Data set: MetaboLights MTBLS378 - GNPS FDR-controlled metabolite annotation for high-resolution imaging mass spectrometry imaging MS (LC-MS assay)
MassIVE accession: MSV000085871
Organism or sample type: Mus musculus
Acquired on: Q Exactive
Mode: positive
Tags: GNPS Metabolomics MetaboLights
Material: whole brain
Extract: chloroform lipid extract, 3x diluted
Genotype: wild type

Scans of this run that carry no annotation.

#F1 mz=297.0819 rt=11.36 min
71.2963   100
71.3006   77
281.0508   43
96.7123   34
88.6013   19
126.1897   19
131.5692   18
207.5941   18
84.5291   17
109.8654   17
82.6218   16
60.6210   15

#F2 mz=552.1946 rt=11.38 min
509.2642   100
164.0083   56
184.0736   32
516.0416   27
120.9668   9
355.0698   8
389.3058   7
340.4070   6
411.2852   6
461.8224   5
151.1412   4

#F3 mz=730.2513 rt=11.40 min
611.2440   100
613.2421   68
522.3553   67
184.0735   38
104.1075   31
504.3452   17
339.2904   17
310.9362   9
544.3357   4
612.2544   3
723.6412   3
555.2209   2
450.1366   2
308.9374   2
700.0984   2
170.1323   2

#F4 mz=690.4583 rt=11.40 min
184.0734   100
543.2949   54
599.3574   28
561.3043   21
221.1182   7
395.2428   6
267.1228   5
323.1872   4
291.2856   4
367.1394   3
327.3192   3
423.1992   3
146.8864   3
277.1819   3
276.8874   3
60.0492   3
104.1077   3
138.9357   3

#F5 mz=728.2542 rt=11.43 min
611.2438   100
522.3557   39
184.0733   37
104.1074   23
504.3453   13
339.2901   12
308.9398   9
609.2476   4

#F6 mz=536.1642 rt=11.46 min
299.0615   100
415.0351   46
503.1093   25
184.0735   22
281.0515   10
167.0560   9
74.0972   8
414.7394   7
359.0288   6
425.2474   6
492.3811   6
53.0489   5
100.9198   4

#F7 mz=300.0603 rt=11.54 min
300.0624   100
71.9784   19
282.0530   13
82.9931   4
264.1507   4
199.0278   3

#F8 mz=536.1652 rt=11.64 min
299.0617   100
503.1053   32
415.0381   31
184.0738   18
281.0521   11
359.0270   11
167.0558   8
149.0453   5
333.0581   4
112.9366   4
58.9732   4

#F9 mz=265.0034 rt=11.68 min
265.0035   100
256.0035   83
71.8777   36
71.9218   6
140.9029   5
148.1020   5
59.9716   5
83.0082   5

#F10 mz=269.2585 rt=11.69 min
269.2586   100
251.2012   16
121.0070   7
65.0717   6

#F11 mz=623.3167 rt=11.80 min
623.3167   100
184.0735   48
443.2529   29
283.0200   13
71.9070   13
276.2344   3
194.8429   3
76.0825   3

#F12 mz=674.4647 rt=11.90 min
184.0734   100
323.1849   18
433.1853   17
489.2469   16
527.3011   15
267.1229   11
471.2387   10
545.3110   7
415.1756   5
89.0602   2

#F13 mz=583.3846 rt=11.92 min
219.1744   100
184.0727   12
155.0110   9
72.0078   8
341.3058   7
219.1529   3
72.0041   2
163.1122   2

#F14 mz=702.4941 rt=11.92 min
184.0734   100
604.5377   44
89.0603   8
489.2469   7
185.0766   6
433.1861   6
305.2102   6
198.7876   5
74.0696   4
66.0713   4

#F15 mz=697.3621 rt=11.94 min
184.0735   100
59.0613   37
60.0817   35
637.3035   26
581.2432   21
60.0564   8
185.0778   7
114.1318   7
389.3257   6
104.1076   6
60.9229   6
50.9306   5

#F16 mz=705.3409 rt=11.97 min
69.0455   100
184.0733   39
185.0773   3

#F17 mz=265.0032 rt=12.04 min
265.0034   100
256.0039   75
194.2083   7
158.1974   6
130.8530   5
157.0667   5

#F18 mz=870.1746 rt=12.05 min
184.0735   100
637.3069   65
581.2392   12
723.7200   5
185.0759   4
792.4148   3
448.9678   3
516.9814   3
86.0970   3
405.0987   3

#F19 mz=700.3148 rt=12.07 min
184.0734   100
659.2883   51
459.1820   33
259.1705   9
626.2008   6
628.3456   6
355.0728   6
505.2643   6
329.1080   5
294.0784   5
191.2167   5
76.0047   4

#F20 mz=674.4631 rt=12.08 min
184.0734   100
433.1844   21
323.1861   19
489.2466   18
527.3026   16
471.2418   13
267.1237   10
415.1765   7
72.1042   5
545.3068   3

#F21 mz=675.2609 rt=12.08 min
184.0734   100
675.2628   53
185.0775   16
323.1865   6
490.2499   6
409.5023   4
500.2903   4
378.4543   4
514.7831   3
198.8022   3
124.8388   3
140.0239   3
86.0973   3
148.0455   3

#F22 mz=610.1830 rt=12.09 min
425.3265   100
355.0698   61
184.0736   25
239.0961   14
299.0630   5
610.1917   3
221.0840   3
223.9025   3
185.0549   3
490.7551   3
154.1379   2

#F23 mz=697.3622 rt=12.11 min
184.0734   100
60.0817   38
59.0613   30
72.8831   16
637.3083   12
599.5076   7
296.7136   6
60.0563   5

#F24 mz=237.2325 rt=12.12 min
237.2327   100
192.8142   4
189.9477   4
166.1681   3

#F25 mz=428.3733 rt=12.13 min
428.3735   100
71.7770   23
71.7729   13
85.0290   6
351.4521   6
105.2058   6
166.7107   6
60.4448   6
118.5604   6
105.7047   5
54.3170   5
58.5969   5
52.5898   5

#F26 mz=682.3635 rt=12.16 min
637.3055   100
581.2429   29
184.0733   29
682.3625   14

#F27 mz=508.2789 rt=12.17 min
508.2776   100
447.2235   28
167.9800   13
72.0088   7
264.2701   6
265.2725   6
104.1073   3
410.3914   3
266.2749   3
184.0732   3
490.3650   2
148.8353   2
439.3010   2
72.0052   1
275.3073   1
147.0813   1
75.0363   1

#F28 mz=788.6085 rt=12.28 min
184.0734   100
72.0492   11
89.0603   11
185.0774   9
117.0912   4
189.1486   3
788.6006   2
700.3807   2
650.4811   2
268.8194   2

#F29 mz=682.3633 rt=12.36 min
184.0734   100
637.3047   72
581.2421   21
682.3547   6
462.1429   5
65.9935   4

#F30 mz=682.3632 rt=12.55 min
184.0733   100
637.3040   73
581.2402   22
185.0775   6
64.9454   4

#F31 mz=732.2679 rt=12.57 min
613.2593   100
524.3710   60
184.0734   59
615.2579   54
104.1074   39
506.3600   27
341.3059   12
310.9343   10
546.3503   6
308.9402   4
723.8009   4
449.1910   3
316.8574   3
471.2708   3
295.9358   3
269.2167   3

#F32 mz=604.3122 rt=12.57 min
546.3528   100
104.1075   35
184.0737   21
70.9852   20
265.2542   15
70.9808   14
487.2797   13
266.2570   8
109.1019   4
95.0864   3
97.1016   3
135.1170   3
604.3080   3
75.8740   3
267.8481   3
86.0972   3
155.0819   2
365.1635   2

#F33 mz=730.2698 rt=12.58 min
613.2592   100
524.3715   36
184.0734   20
104.1074   20
506.3602   13
341.3059   9
308.9393   9
546.3500   4
611.2605   4
346.9990   3

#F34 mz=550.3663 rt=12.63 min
550.3735   100
184.0734   56
284.1068   30
104.1074   17
266.0978   4
532.3776   3
239.0961   2
86.0973   1

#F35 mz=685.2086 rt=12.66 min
184.0733   100
613.2562   61
430.0880   57
360.0290   26
524.3723   26
429.0878   26
356.0692   17
104.1077   12
485.9889   8
268.9721   7
355.0666   7
450.0904   7
153.0851   6
88.0193   6
117.9794   6
159.8155   5
167.0377   5

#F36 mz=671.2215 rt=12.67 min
671.2188   100
184.0735   73
635.2513   36
262.0825   24
330.9195   13
104.1077   10
191.7825   5
294.1256   5
117.9978   5
469.8486   5
86.0519   5
112.9590   4

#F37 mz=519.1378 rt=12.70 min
299.0616   100
415.0368   32
167.0555   25
359.0284   14
149.0450   14
281.0510   14
344.9763   10
239.0946   8
223.0639   6
91.0579   6
159.0653   6
160.0687   3
503.1058   3
382.3031   3
221.0846   3
297.0820   2

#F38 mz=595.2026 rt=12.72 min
59.0613   100
184.0739   53
530.4858   9
262.1757   8
391.8773   7
331.1800   7
278.1200   7
126.8711   7
243.2696   7
193.0004   7
112.8556   6

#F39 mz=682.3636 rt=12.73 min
184.0736   100
637.3066   85
71.9274   32
581.2404   25
368.9001   6
609.3185   6
72.9818   6
218.9435   5

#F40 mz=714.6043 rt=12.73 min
184.0736   100
71.0483   73
71.0441   20
413.3061   11
227.1258   10
557.1169   9
448.9342   7
609.3589   7
210.0249   7
348.9826   7
51.0398   6

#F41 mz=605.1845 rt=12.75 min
69.0455   100
184.0733   22
547.3547   5
104.1076   4
464.3439   4
442.3229   3
132.9357   3
81.9195   2

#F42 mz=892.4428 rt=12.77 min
184.0734   100
355.0698   43
371.1012   20
223.0643   12
429.0904   10
297.0815   6
299.0612   4
487.3113   4
831.9101   3
66.9645   2

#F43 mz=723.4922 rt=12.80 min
184.0733   100
625.5153   92
603.5377   45
723.4821   30
120.9662   8
185.0773   7
560.6041   5
474.8515   5
464.5501   5
156.0604   4
270.7066   4
348.2723   4
110.0765   4
52.0478   3

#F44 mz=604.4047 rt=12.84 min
441.3210   100
185.0806   45
184.0732   35
313.2744   18
265.2538   17
266.2548   14
203.0922   6
331.1382   5
83.0861   5
463.3434   5
318.3758   4
344.2481   4
93.0709   4
504.8220   4
97.1014   4
263.1028   4

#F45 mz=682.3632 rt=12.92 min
184.0733   100
637.3044   65
581.2437   10
389.2201   6
476.5646   6
590.9224   5
572.2892   5
339.1090   5
224.8003   5
327.7515   5

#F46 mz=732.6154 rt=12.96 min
184.0735   100
313.2746   7
399.8698   6
421.5060   6
327.0702   5
206.0716   5
106.8800   5

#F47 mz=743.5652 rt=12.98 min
743.5584   100
184.0733   26
723.8369   2
185.0775   1
378.1289   1
268.9905   1
584.3390   1
344.7419   1
389.8694   1

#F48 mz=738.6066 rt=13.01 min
439.3231   100
339.2894   58
703.5691   36
184.0734   17
265.2523   12
603.5339   8
721.5681   7
157.0662   7
438.3277   6
247.2417   4
95.0861   3
340.2945   3

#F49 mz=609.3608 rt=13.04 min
609.3611   100
71.0142   17
184.0731   13
463.3059   3
573.3118   3
421.9951   2
213.8561   2
210.0546   1
141.8804   1
173.7849   1
124.0657   1

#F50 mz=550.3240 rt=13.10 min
550.3196   100
184.0736   25
104.1076   18
71.0509   18
159.0649   16
392.2903   10
142.9482   4
239.0954   3
265.0528   2
414.0903   2
301.8834   2
93.1254   2
242.2508   1
113.0996   1
78.0219   1

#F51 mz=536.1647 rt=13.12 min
299.0619   100
395.3158   43
415.0383   36
503.1048   29
281.0517   19
184.0744   10
359.0308   10
491.4559   10
167.0558   9
227.2118   8
333.0514   5
519.1353   5
366.3059   5
473.5000   5
210.1836   5
212.0665   4

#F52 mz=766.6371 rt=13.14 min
184.0734   100
439.3231   11
185.0786   3
158.9775   3
314.0539   2

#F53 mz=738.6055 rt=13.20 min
184.0735   100
439.3223   77
703.5671   33
339.2890   18
723.8306   5
472.7559   5
686.2095   5
435.9450   5
239.2297   4
664.3651   4
222.7898   4
147.9637   4

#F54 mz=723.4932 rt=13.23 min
625.5161   100
184.0736   86
603.5358   47
723.4983   36
120.9666   16
185.0768   7
532.6509   5
413.9539   4
697.6025   4
372.8158   4
259.7730   4
177.0198   3

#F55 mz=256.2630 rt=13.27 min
256.2636   100
221.0852   26
239.1490   14
163.0604   13
145.0495   10
60.0453   9
125.9657   6
118.9984   6
79.9106   5

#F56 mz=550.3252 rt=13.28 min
550.3231   100
159.0652   21
71.0631   20
392.2914   17
184.0735   13
71.0589   6
104.1077   4
369.1209   3
221.0835   3
239.0964   3
281.2683   2
540.0477   2
173.0820   2
142.9488   2

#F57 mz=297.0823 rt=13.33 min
281.0523   100
209.8649   85
123.9160   75
205.2575   72
124.8669   67
52.9336   63

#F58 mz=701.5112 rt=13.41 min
603.5347   100
184.0732   42
265.2529   5
89.0602   5
254.2057   5
423.2659   4
339.2923   4
396.1141   4
304.9112   4
229.9735   3
246.9151   3
150.1759   3
82.9931   3

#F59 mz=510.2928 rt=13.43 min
510.2931   100
449.2396   32
167.9793   12
104.1076   8
184.0741   2
89.0606   2
344.0795   1
171.9516   1
68.9762   1

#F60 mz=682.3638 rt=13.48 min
184.0735   100
637.3062   66
581.2374   9
234.0509   7
231.1005   7
241.0106   6
67.9799   6
82.9523   6

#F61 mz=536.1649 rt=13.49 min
299.0617   100
415.0373   33
503.1075   21
281.0515   13
359.0296   9
136.0622   6
167.0564   5
183.9371   5
342.9133   4
184.0735   4
59.9438   3
62.9008   3

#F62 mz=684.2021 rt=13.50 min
429.0887   100
184.0734   59
71.0155   59
355.0701   46
359.0286   40
239.0956   21
510.2900   20
355.1373   6
383.4139   6
299.0600   6
185.0780   6
347.8176   6
591.4788   5
91.0581   5
438.7137   5
404.2654   5
107.9712   4

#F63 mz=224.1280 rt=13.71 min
224.1280   100
71.0773   25
165.0548   12
73.0292   8
71.0732   6
200.9729   2
213.9008   2
169.9917   2
55.0852   2

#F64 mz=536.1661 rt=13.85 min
299.0619   100
415.0391   31
503.1068   31
71.0882   11
359.0308   10
281.0524   10
239.0963   8
184.0751   7
389.9756   6
470.7208   5
407.3975   5
167.0560   5
277.7697   5
133.8244   5
71.0947   4
52.9641   4

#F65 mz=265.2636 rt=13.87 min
265.2639   100
256.0031   16
72.8885   5
105.1349   1

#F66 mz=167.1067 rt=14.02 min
82.9899   100
149.0235   13
84.9612   10
57.0422   6

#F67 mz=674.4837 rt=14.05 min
184.0733   100
640.4492   19
383.2077   19
72.0484   16
484.3724   14
185.0769   12
384.2100   11
401.2169   7
213.1129   5
470.3562   5
227.1277   4
469.3535   4
402.2204   4
64.0953   3
70.9768   3
65.0116   3

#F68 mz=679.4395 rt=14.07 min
679.4393   100
184.0732   17
343.4154   2
494.0453   2
130.9425   2
100.9181   2
99.1146   1

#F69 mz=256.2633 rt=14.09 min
256.2637   100
72.0902   25
221.0841   24
145.0501   14
72.0865   11
203.0745   11
85.0289   7
218.1613   6
60.0452   5

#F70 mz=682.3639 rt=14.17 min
184.0734   100
637.3062   76
581.2456   31
529.1088   8
343.9181   8
441.2358   8
412.1920   8
529.8953   7
643.0090   7
149.0489   6
90.1014   6
127.0152   6
142.9347   5

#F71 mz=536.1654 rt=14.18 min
395.3524   100
299.0622   56
71.0201   33
503.1061   16
415.0367   14
281.0520   13
167.0559   4
184.0732   4
359.0309   4
62.0609   3
485.9100   3
369.0003   3
333.3408   3
245.7769   3
240.2107   2
104.9083   2

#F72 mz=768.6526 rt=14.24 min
467.3546   100
441.3387   92
733.6161   73
184.0735   45
341.3059   26
367.3203   24
633.5813   21
157.0667   11
751.6120   10
267.2681   8
293.2847   7
466.3570   5
440.3426   4
95.0863   3
83.0862   2
97.1015   2

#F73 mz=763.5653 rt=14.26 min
747.5919   100
184.0736   99
381.2978   85
407.2943   68
185.0771   7
724.0189   6
307.7449   4
186.0792   4
420.4129   4
394.1906   4
337.3727   4
495.2942   4
633.4305   4

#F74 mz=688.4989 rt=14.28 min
483.3682   100
227.1279   85
397.2221   83
653.4629   68
415.2326   59
184.0733   57
189.1129   10
227.1496   4
106.0300   3
566.0181   3
245.1394   3
144.1914   2
50.0462   2
